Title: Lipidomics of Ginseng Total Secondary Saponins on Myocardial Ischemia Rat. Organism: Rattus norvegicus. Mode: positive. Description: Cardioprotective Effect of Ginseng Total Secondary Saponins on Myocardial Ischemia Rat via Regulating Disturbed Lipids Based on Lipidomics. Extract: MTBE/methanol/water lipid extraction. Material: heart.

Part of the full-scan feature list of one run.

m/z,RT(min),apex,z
772.584,12.49,2.9e5,1
794.605,12.51,2.7e5,1
744.590,12.52,1.7e5,1
734.568,12.54,3.8e6,1
731.605,12.54,6.8e5,1
760.584,12.58,3.0e6,1
836.616,12.58,3.7e5,1
792.552,12.60,1.0e6,1
810.599,12.63,9.6e6,1
405.300,12.63,2.6e5,-
811.685,12.63,3.6e4,-
786.599,12.69,7.4e6,1
836.615,12.73,4.5e5,1
768.553,12.75,1.9e6,1
634.540,12.75,5.5e5,1
812.617,12.76,5.8e5,1
824.615,12.78,4.9e5,1
745.622,12.78,5.6e4,-
744.553,12.79,1.9e6,1
720.589,12.79,3.5e5,1
774.600,12.79,2.7e5,1
746.605,12.80,8.5e5,1
796.621,12.80,1.7e5,-
771.636,12.80,7.0e4,-
838.631,12.83,1.1e6,1
794.569,12.83,4.4e5,1
800.615,12.83,3.6e5,1
782.569,12.85,2.0e5,1
770.570,12.85,1.2e5,1
772.621,12.85,1.0e5,-
758.568,12.85,6.4e4,-
864.648,12.88,4.7e4,-
762.600,12.89,1.4e6,1
788.735,12.89,3.0e4,-
796.584,12.91,3.9e5,1
788.614,12.94,6.4e6,1
759.637,12.95,9.1e5,1
814.631,12.97,6.0e5,1
811.668,12.98,7.7e5,1
785.652,12.98,6.9e5,1
566.551,13.00,1.4e5,-
824.652,13.00,7.9e4,-
720.553,13.00,5.3e4,-
636.556,13.01,2.9e5,1
746.569,13.04,6.1e5,1
592.566,13.04,1.0e5,-
686.571,13.06,1.6e5,1
866.663,13.06,7.9e4,-
776.615,13.06,6.2e4,-
772.584,13.06,5.6e4,-
734.568,13.06,3.9e4,-
802.632,13.07,2.5e5,1
638.571,13.07,1.4e5,-
761.587,13.07,3.5e4,-
748.620,13.09,2.6e5,1
773.652,13.10,5.1e5,1
663.453,13.13,8.7e5,1
792.553,13.13,4.8e4,-
680.479,13.15,2.1e6,1
799.668,13.15,6.1e5,1
731.490,13.15,2.1e5,1
723.510,13.15,1.5e5,1
708.511,13.15,8.7e4,-
764.574,13.15,7.7e4,-
750.557,13.15,4.2e4,-
782.604,13.15,2.2e4,-
688.586,13.18,5.0e4,-
662.571,13.21,1.2e6,1
667.526,13.21,2.0e5,1
610.184,13.21,1.4e5,-
790.632,13.21,1.2e5,1
683.500,13.21,1.2e5,-
816.647,13.22,2.1e5,1
892.678,13.22,8.0e4,-
867.667,13.22,3.3e4,-
826.631,13.24,3.4e4,-
813.723,13.27,2.7e4,-
787.668,13.28,2.5e6,1
638.571,13.28,1.8e5,1
813.683,13.30,2.1e6,1
809.650,13.30,1.1e5,1
835.665,13.30,1.1e5,1
842.662,13.30,8.1e4,1
868.679,13.30,6.4e4,-
406.842,13.30,5.2e4,-
594.582,13.33,1.6e5,-
576.571,13.33,4.3e4,-
646.613,13.36,2.7e5,1
620.597,13.36,2.3e5,1
628.603,13.36,5.8e4,-
668.594,13.36,3.4e4,-
793.598,13.36,2.9e4,-
602.587,13.38,5.0e4,-
642.579,13.38,4.1e4,-
960.736,13.38,4.1e4,-
648.629,13.39,1.9e4,-
690.602,13.41,4.4e4,-
815.703,13.41,3.0e4,-
789.685,13.41,2.7e4,-
758.568,13.44,2.1e4,-
812.606,13.44,1.4e4,-
801.683,13.45,1.4e6,1
823.666,13.45,1.5e5,1
680.582,13.45,1.0e5,1
856.679,13.45,2.3e4,-
802.656,13.45,2.1e4,-
827.699,13.47,1.0e5,1
783.573,13.47,1.9e4,-
706.597,13.48,7.0e4,-
744.552,13.48,1.3e4,-
620.561,13.51,9.9e4,1
727.565,13.51,8.6e4,1
749.547,13.51,5.0e4,1
744.592,13.53,4.5e5,1
616.602,13.53,2.8e4,-
818.663,13.53,2.5e4,-
634.613,13.54,1.0e5,1
974.750,13.54,7.0e4,1
894.694,13.54,3.4e4,1
656.593,13.54,1.9e4,-
842.665,13.57,2.6e4,-
684.202,13.60,1.2e5,1
870.694,13.62,6.4e4,1
650.644,13.62,1.8e4,-
841.715,13.63,6.8e4,1
815.699,13.65,2.8e6,1
837.681,13.65,2.0e5,1
407.850,13.65,7.8e4,2
853.655,13.65,4.2e4,-
622.613,13.66,2.3e5,1
648.628,13.68,4.3e5,1
670.610,13.68,9.0e4,1
630.618,13.68,8.3e4,1
604.603,13.68,5.8e4,-
644.595,13.68,4.8e4,-
680.515,13.74,3.1e4,-
998.288,13.74,2.7e4,-
665.535,13.75,1.5e5,1
682.597,13.75,5.9e4,1
708.613,13.75,5.3e4,1
650.644,13.77,1.9e4,-
696.537,13.80,1.2e4,-
622.576,13.82,1.5e5,1
643.505,13.82,5.4e4,1
829.715,13.83,1.4e5,1
627.532,13.83,3.5e4,1
793.598,13.83,3.5e4,-
809.621,13.83,2.8e4,1
905.679,13.83,1.6e4,-
813.684,13.83,1.0e4,-
636.628,13.85,1.7e5,1
658.610,13.85,3.9e4,-
662.643,13.86,3.7e4,1
846.694,13.89,2.1e4,-
679.511,13.94,1.0e5,-
872.710,13.94,2.1e4,-
768.552,13.94,1.5e4,-
696.536,13.95,1.3e4,-
795.628,14.03,5.7e5,1
817.610,14.03,2.2e5,1
650.644,14.03,1.7e5,1
840.685,14.03,8.2e4,1
834.586,14.03,8.0e4,-
813.699,14.03,3.0e4,-
812.653,14.05,6.1e6,1
406.327,14.05,1.7e5,2
864.669,14.05,7.9e4,-
632.633,14.05,4.1e4,-
812.577,14.08,2.7e4,-
812.760,14.08,2.0e4,-
833.584,14.09,1.5e5,-
863.665,14.09,1.0e5,-
814.577,14.09,7.9e4,-
701.493,14.09,5.9e4,-
819.616,14.09,3.6e4,-
759.221,14.14,4.2e4,-
1072.307,14.15,3.1e4,1
686.642,14.21,1.0e4,-
664.660,14.23,5.0e4,1
810.600,14.23,2.1e4,1
702.496,14.23,2.1e4,-
425.214,14.24,1.3e4,-
968.769,14.29,1.6e4,1
403.233,14.31,2.4e4,-
768.553,14.31,1.3e4,-
919.758,14.34,1.5e4,-
533.526,14.35,1.8e4,-
764.675,14.40,3.0e4,1
790.691,14.43,3.1e4,-
816.707,14.43,3.0e4,1
918.753,14.43,2.6e4,-
944.770,14.46,3.8e4,1
842.723,14.46,3.4e4,1
894.754,14.48,1.3e5,1
868.738,14.48,5.3e4,1
915.684,14.48,2.7e4,1
899.709,14.48,2.4e4,1
678.675,14.48,1.4e4,-
964.900,14.52,4.9e4,1
680.515,14.52,3.7e4,-
905.679,14.52,1.4e4,-
889.667,14.52,1.3e4,-
970.786,14.61,1.5e4,-
792.553,14.61,1.1e4,-
696.538,14.65,1.7e4,-
880.717,14.66,1.2e6,1
885.673,14.66,8.3e4,1
863.691,14.66,7.4e4,1
901.646,14.66,6.1e4,1
931.729,14.66,4.2e4,1
908.749,14.66,3.7e4,1
440.358,14.66,2.9e4,2
403.233,14.66,2.5e4,-
927.661,14.66,1.9e4,-
810.625,14.66,1.3e4,-
440.366,14.66,1.1e4,-
941.698,14.71,1.6e4,-
832.239,14.75,2.7e4,-
894.754,14.77,8.1e4,-
786.600,14.78,1.9e4,-
920.769,14.80,2.4e5,1
946.785,14.81,1.1e5,1
792.707,14.81,7.6e4,1
766.691,14.81,2.7e4,-
844.738,14.83,3.7e5,1
818.723,14.83,1.9e5,1
870.754,14.84,6.4e5,1
891.684,14.84,2.9e4,-
448.384,14.86,2.4e4,-
896.769,14.87,9.6e5,1
897.734,14.87,1.8e4,-
917.698,14.89,2.8e4,-
901.725,14.90,3.6e4,-
896.732,14.92,2.8e4,-
875.709,14.93,2.0e4,-
871.721,14.93,1.4e4,-
809.622,14.95,3.3e4,1
812.655,14.95,1.6e4,-
810.600,14.98,2.9e4,-
948.801,15.00,8.6e4,1
832.739,15.03,3.6e4,1
782.569,15.04,2.4e4,-
811.603,15.04,1.6e4,-
858.754,15.06,6.9e4,1
972.801,15.06,3.2e4,-
884.769,15.09,4.5e4,1
917.699,15.09,3.8e4,-
901.725,15.09,3.4e4,1
922.785,15.10,3.3e5,1
943.714,15.10,2.7e4,-
814.577,15.10,2.4e4,-
974.817,15.10,2.3e4,-
780.707,15.10,1.7e4,-
448.385,15.12,1.1e4,-
927.741,15.13,2.2e4,1
922.744,15.13,1.1e4,-
806.722,15.16,1.2e4,-
701.493,15.19,1.8e4,-
948.801,15.22,8.1e4,-
867.684,15.24,3.0e4,-
877.724,15.26,8.4e4,-
894.700,15.26,4.6e4,-
851.708,15.26,3.9e4,-
820.738,15.27,3.4e5,1
436.385,15.29,5.3e4,-
794.723,15.29,4.0e4,-
872.769,15.30,2.2e6,1
846.754,15.30,9.2e5,1
878.728,15.30,6.3e4,-
898.829,15.30,2.2e4,-
898.847,15.30,2.0e4,-
893.698,15.32,6.2e4,-
898.784,15.33,1.7e6,1
903.740,15.33,8.7e4,-
449.392,15.33,4.5e4,-
852.713,15.33,2.7e4,-
926.819,15.33,2.6e4,-
423.377,15.33,1.9e4,-
872.807,15.33,1.6e4,-
919.715,15.35,5.6e4,-
904.744,15.39,5.9e4,-
920.717,15.41,4.3e4,-
906.258,15.47,1.9e4,-
950.817,15.50,9.7e4,1
834.754,15.51,7.8e4,1
862.775,15.51,2.1e4,-
865.725,15.53,1.0e4,-
860.770,15.56,1.3e5,1
886.785,15.57,9.1e4,1
946.734,15.57,1.9e4,-
912.801,15.57,1.9e4,-
929.757,15.59,3.0e4,1
924.801,15.64,2.7e5,1
945.730,15.64,3.2e4,-
701.493,15.64,2.6e4,-
808.738,15.64,2.4e4,-
810.600,15.64,2.0e4,-
905.680,15.64,1.8e4,-
976.833,15.64,1.8e4,-
696.537,15.64,1.5e4,-
782.568,15.64,1.2e4,-
814.577,15.67,3.0e4,1
870.700,15.71,2.3e4,-
680.515,15.74,3.9e4,-
853.725,15.76,7.6e4,-
869.699,15.76,5.5e4,-
851.778,15.79,6.3e4,-
848.735,15.79,3.8e4,1
854.728,15.82,4.4e4,-
809.620,15.82,3.5e4,-
874.785,15.83,2.8e6,1
900.800,15.83,1.9e6,1
848.769,15.83,1.6e6,1
822.754,15.83,2.5e5,1
437.393,15.83,7.2e4,-
450.400,15.83,5.5e4,-
879.741,15.85,1.3e5,1
895.714,15.85,8.3e4,-
793.599,15.85,4.3e4,-
905.757,15.88,7.6e4,-
906.760,15.94,5.0e4,-
921.730,15.95,4.6e4,1
926.816,15.98,1.2e5,1
952.832,16.00,5.7e4,1
872.770,16.04,1.1e4,-
811.758,16.06,1.9e4,-
867.741,16.08,1.9e4,-
947.746,16.08,1.4e4,-
862.785,16.09,1.3e5,1
883.714,16.09,1.8e4,1
810.754,16.09,1.8e4,-
931.772,16.09,1.4e4,-
888.801,16.11,1.2e5,1
836.770,16.11,5.2e4,1
680.515,16.11,3.8e4,-
893.756,16.11,1.9e4,-
403.233,16.11,1.6e4,-
702.496,16.11,1.2e4,-
914.816,16.12,3.4e4,1
909.730,16.12,1.8e4,-
794.602,16.15,1.1e4,-
810.600,16.25,9.5e3,-
815.581,16.34,2.2e4,-
927.662,16.34,1.5e4,-
872.718,16.35,2.7e4,-
905.679,16.35,1.1e4,-
882.759,16.37,4.9e4,-
850.785,16.40,1.1e6,1
928.832,16.40,1.3e5,1
897.730,16.40,8.2e4,-
907.772,16.40,6.5e4,1
876.764,16.40,6.4e4,1
696.536,16.40,2.8e4,-
876.739,16.40,2.4e4,-
824.770,16.41,1.9e5,1
881.756,16.41,1.1e5,-
905.826,16.41,5.7e4,-
923.746,16.41,4.9e4,-
809.622,16.41,3.5e4,-
577.518,16.44,2.4e4,-
876.800,16.46,2.2e6,1
902.816,16.46,1.6e6,1
792.595,16.46,1.2e5,-
438.400,16.46,6.3e4,2
855.741,16.46,5.7e4,-
451.408,16.46,4.7e4,-
871.714,16.46,3.6e4,-
425.393,16.46,2.2e4,-
902.871,16.49,1.7e4,-
898.734,16.50,5.0e4,-
924.748,16.55,3.6e4,-
954.848,16.58,2.0e4,-
927.661,16.61,1.6e4,-
696.537,16.63,1.5e4,-
875.791,16.63,1.5e4,-
848.769,16.66,1.2e4,-
860.806,16.67,1.6e4,1
900.801,16.67,1.0e4,-
864.801,16.73,4.6e4,1
810.600,16.73,1.1e4,-
838.785,16.75,1.7e4,1
869.757,16.75,1.1e4,-
886.821,16.75,1.0e4,-
890.816,16.77,7.9e4,1
895.772,16.77,1.3e4,-
916.832,16.78,3.4e4,1
810.625,16.78,1.3e4,-
702.496,16.80,1.5e4,-
912.837,16.80,9.9e3,-
786.600,16.81,9.4e3,-
814.577,17.00,5.7e4,1
701.493,17.00,3.6e4,-
425.215,17.00,1.4e4,-
928.665,17.00,1.0e4,-
930.848,17.05,1.2e5,1
878.816,17.08,6.9e5,1
904.832,17.08,6.4e5,1
852.801,17.08,1.9e5,1
909.787,17.08,6.8e4,1
883.772,17.08,6.6e4,1
